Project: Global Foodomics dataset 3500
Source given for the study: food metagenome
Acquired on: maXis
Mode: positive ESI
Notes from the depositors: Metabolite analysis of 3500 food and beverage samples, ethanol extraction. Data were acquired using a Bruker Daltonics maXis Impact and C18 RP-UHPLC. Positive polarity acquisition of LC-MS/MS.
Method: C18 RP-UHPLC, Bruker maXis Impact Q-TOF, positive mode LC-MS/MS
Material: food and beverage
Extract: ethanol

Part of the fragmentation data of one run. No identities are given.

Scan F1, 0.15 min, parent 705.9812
mzs = [135.000, 540.011, 602.020, 622.028, 644.010, 645.013, 685.971, 705.976];
intensities = [3.9, 3.9, 22.8, 7.2, 100.0, 16.9, 3.8, 25.6];

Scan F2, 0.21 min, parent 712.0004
mzs = [89.110, 170.091, 210.088, 227.111, 228.115, 241.127, 242.131, 249.095, 265.067, 389.161, 403.181, 475.187, 489.204, 491.164];
intensities = [5.9, 4.2, 6.8, 22.0, 4.0, 100.0, 18.4, 11.6, 4.6, 4.3, 6.5, 5.9, 10.1, 5.8];

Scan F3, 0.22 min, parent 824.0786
mzs = [227.112, 241.128, 242.130, 249.094, 265.067, 287.050, 301.065, 303.023, 317.039, 403.184, 547.196, 549.154, 563.170, 565.127];
intensities = [44.8, 100.0, 11.6, 17.8, 15.1, 19.1, 24.1, 14.8, 19.8, 9.0, 8.6, 12.6, 12.7, 8.2];

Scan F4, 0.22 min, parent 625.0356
mzs = [241.128, 265.068, 287.050, 301.065, 303.024, 317.039, 389.165, 403.181, 475.991, 477.987, 540.006, 558.016, 622.029, 623.032];
intensities = [7.9, 3.6, 8.2, 7.0, 5.8, 9.5, 3.9, 3.7, 3.1, 5.2, 12.3, 4.2, 100.0, 16.7];

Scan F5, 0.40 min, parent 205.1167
mzs = [60.054, 72.086, 84.085, 85.032, 86.035, 94.068, 110.072, 114.092, 118.088, 138.970, 144.101, 150.980, 158.080, 159.113];
intensities = [5.8, 36.3, 8.2, 100.0, 6.1, 6.4, 5.0, 7.9, 14.6, 5.3, 11.4, 7.5, 5.9, 21.1];

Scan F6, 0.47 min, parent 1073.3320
mzs = [137.046, 138.048, 269.086, 270.089, 537.168, 538.170];
intensities = [100.0, 6.3, 79.9, 10.8, 9.4, 2.6];

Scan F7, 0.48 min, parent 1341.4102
mzs = [137.046, 138.048, 269.086, 270.089, 537.168, 538.171, 539.173];
intensities = [68.4, 4.0, 100.0, 12.4, 41.9, 11.3, 2.1];

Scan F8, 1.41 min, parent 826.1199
mzs = [146.058, 188.069, 189.072, 203.050, 203.138, 205.095, 206.098, 249.058, 622.028, 623.031];
intensities = [2.3, 32.5, 4.7, 4.0, 2.2, 14.8, 2.3, 2.4, 100.0, 15.0];

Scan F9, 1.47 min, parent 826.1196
mzs = [146.060, 188.069, 189.073, 203.051, 205.095, 206.099, 622.029, 623.034];
intensities = [2.9, 31.4, 3.6, 2.4, 11.6, 2.2, 100.0, 11.7];

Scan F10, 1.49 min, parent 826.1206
mzs = [188.069, 189.070, 203.051, 205.095, 249.058, 540.004, 622.027, 623.032, 624.026, 644.011];
intensities = [40.7, 4.5, 7.1, 8.9, 2.4, 2.3, 100.0, 18.2, 2.8, 3.2];

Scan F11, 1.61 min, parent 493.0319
mzs = [104.993, 120.971, 130.065, 131.067, 142.938, 144.931, 160.949, 163.039, 241.011, 304.990, 330.979, 493.032];
intensities = [2.2, 4.3, 39.4, 4.1, 100.0, 3.2, 2.6, 10.3, 3.7, 4.6, 4.6, 9.4];

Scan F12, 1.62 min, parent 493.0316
mzs = [104.995, 130.066, 131.070, 142.938, 144.935, 160.947, 165.012, 241.007, 304.988, 330.982, 493.031];
intensities = [5.2, 45.1, 8.3, 100.0, 3.4, 3.8, 2.5, 3.9, 3.1, 2.6, 10.3];

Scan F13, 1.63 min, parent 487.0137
mzs = [98.978, 130.066, 131.070, 158.996, 213.031, 229.039, 271.036, 289.047, 314.948, 324.960, 332.958, 342.970, 391.092, 392.097];
intensities = [11.9, 100.0, 11.2, 10.9, 7.3, 12.0, 13.6, 11.3, 6.7, 18.6, 11.6, 18.9, 31.3, 6.7];

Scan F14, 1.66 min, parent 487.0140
mzs = [98.977, 130.066, 131.068, 158.996, 195.022, 213.035, 228.029, 229.039, 231.041, 289.046, 324.962, 332.963, 342.972, 391.091];
intensities = [9.6, 100.0, 14.6, 21.5, 10.0, 14.2, 9.6, 9.9, 9.9, 9.7, 17.8, 13.9, 24.8, 35.4];

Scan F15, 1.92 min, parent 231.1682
mzs = [70.070, 71.074, 72.086, 73.087, 86.100, 87.105, 107.061, 116.072, 117.075, 132.100];
intensities = [23.8, 4.2, 100.0, 3.5, 49.6, 4.5, 3.6, 74.0, 4.5, 8.1];

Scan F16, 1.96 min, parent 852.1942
mzs = [72.085, 116.072, 135.003, 185.161, 229.153, 231.168, 232.171, 237.122, 622.029, 623.027];
intensities = [5.9, 3.1, 10.9, 3.2, 25.3, 100.0, 17.9, 2.8, 79.6, 11.5];

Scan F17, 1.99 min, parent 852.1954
mzs = [72.084, 116.073, 132.103, 135.003, 229.153, 231.168, 232.172, 554.143, 622.029, 623.026, 643.998, 645.019];
intensities = [8.5, 4.4, 9.1, 9.9, 34.2, 100.0, 12.6, 5.6, 57.0, 11.8, 6.4, 4.3];

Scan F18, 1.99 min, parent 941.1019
mzs = [135.001, 320.077, 321.083, 322.074, 622.024, 644.007, 645.023];
intensities = [3.7, 100.0, 16.5, 6.1, 4.3, 41.0, 4.4];

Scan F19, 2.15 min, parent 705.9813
mzs = [582.029, 602.028, 622.032, 644.013, 645.014, 703.200];
intensities = [7.2, 17.4, 18.4, 100.0, 10.7, 5.2];

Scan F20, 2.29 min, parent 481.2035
mzs = [135.002, 140.070, 233.140, 259.118, 277.127, 278.130, 284.111, 285.115, 301.136, 302.122, 319.149, 320.157, 481.208];
intensities = [5.8, 6.6, 5.2, 11.9, 82.6, 12.5, 20.0, 4.3, 6.5, 23.1, 100.0, 8.3, 14.7];

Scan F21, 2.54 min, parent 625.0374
mzs = [393.969, 455.986, 475.993, 477.987, 540.005, 558.016, 622.029, 623.032];
intensities = [2.4, 2.1, 2.5, 4.0, 11.5, 3.8, 100.0, 17.5];

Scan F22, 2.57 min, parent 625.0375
mzs = [393.968, 455.987, 475.992, 477.988, 540.005, 558.017, 622.029, 623.032];
intensities = [2.5, 2.2, 2.7, 4.8, 11.9, 4.0, 100.0, 17.5];

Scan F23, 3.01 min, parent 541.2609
mzs = [110.073, 138.068, 219.085, 223.154, 251.150, 263.111, 264.114, 281.121, 282.127, 362.186, 394.207, 395.209, 398.201, 541.257];
intensities = [100.0, 7.0, 6.9, 22.9, 11.3, 34.2, 5.9, 56.1, 7.6, 4.5, 14.8, 4.4, 12.2, 21.6];

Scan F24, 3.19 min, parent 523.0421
mzs = [104.994, 130.064, 142.938, 144.936, 145.052, 160.074, 161.082, 177.052, 178.056, 241.009, 304.987, 336.956, 360.986, 523.041];
intensities = [5.0, 8.0, 100.0, 3.0, 3.3, 49.7, 4.9, 9.3, 4.4, 6.1, 2.9, 3.3, 3.5, 10.6];

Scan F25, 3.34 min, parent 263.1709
mzs = [70.070, 84.084, 86.100, 103.055, 116.072, 120.081, 121.083, 129.102, 130.104, 146.116, 224.173, 226.154, 227.156, 242.183];
intensities = [30.1, 25.5, 8.2, 10.0, 44.4, 100.0, 9.2, 99.1, 7.1, 4.9, 4.8, 18.9, 4.3, 6.5];

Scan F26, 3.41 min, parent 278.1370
mzs = [92.052, 95.063, 108.046, 109.049, 122.072, 124.087, 125.090, 156.010, 157.013, 186.032, 187.035, 204.042, 205.044, 213.112];
intensities = [26.4, 5.4, 57.6, 4.6, 6.9, 100.0, 9.2, 56.9, 5.2, 46.8, 4.8, 44.3, 4.4, 23.3];

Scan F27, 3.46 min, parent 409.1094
mzs = [120.079, 135.000, 164.108, 185.037, 194.114, 212.130, 231.137, 247.057, 323.194, 353.198, 409.108];
intensities = [44.1, 26.4, 100.0, 52.8, 38.9, 29.9, 30.9, 36.8, 82.6, 34.4, 45.8];

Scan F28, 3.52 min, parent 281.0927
mzs = [88.026, 92.052, 93.057, 103.055, 108.047, 110.071, 120.082, 124.087, 156.012, 186.031, 204.040, 205.049, 279.091];
intensities = [5.3, 8.7, 5.3, 10.1, 22.0, 5.7, 100.0, 13.8, 7.4, 11.6, 9.0, 5.3, 5.8];

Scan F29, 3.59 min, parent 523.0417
mzs = [130.066, 141.930, 142.938, 144.935, 145.051, 160.075, 185.040, 217.034, 241.011, 250.013, 296.991, 329.970, 492.023, 493.028];
intensities = [7.7, 13.3, 100.0, 3.2, 4.7, 16.2, 3.7, 20.8, 4.9, 7.7, 3.7, 4.1, 24.1, 4.6];

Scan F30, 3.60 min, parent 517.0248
mzs = [98.978, 130.065, 131.069, 145.052, 158.995, 160.075, 161.079, 201.005, 219.016, 237.026, 298.973, 316.984, 390.084, 421.103];
intensities = [24.6, 73.7, 11.1, 17.3, 19.2, 100.0, 11.1, 28.5, 25.6, 16.9, 11.0, 10.0, 11.8, 16.0];
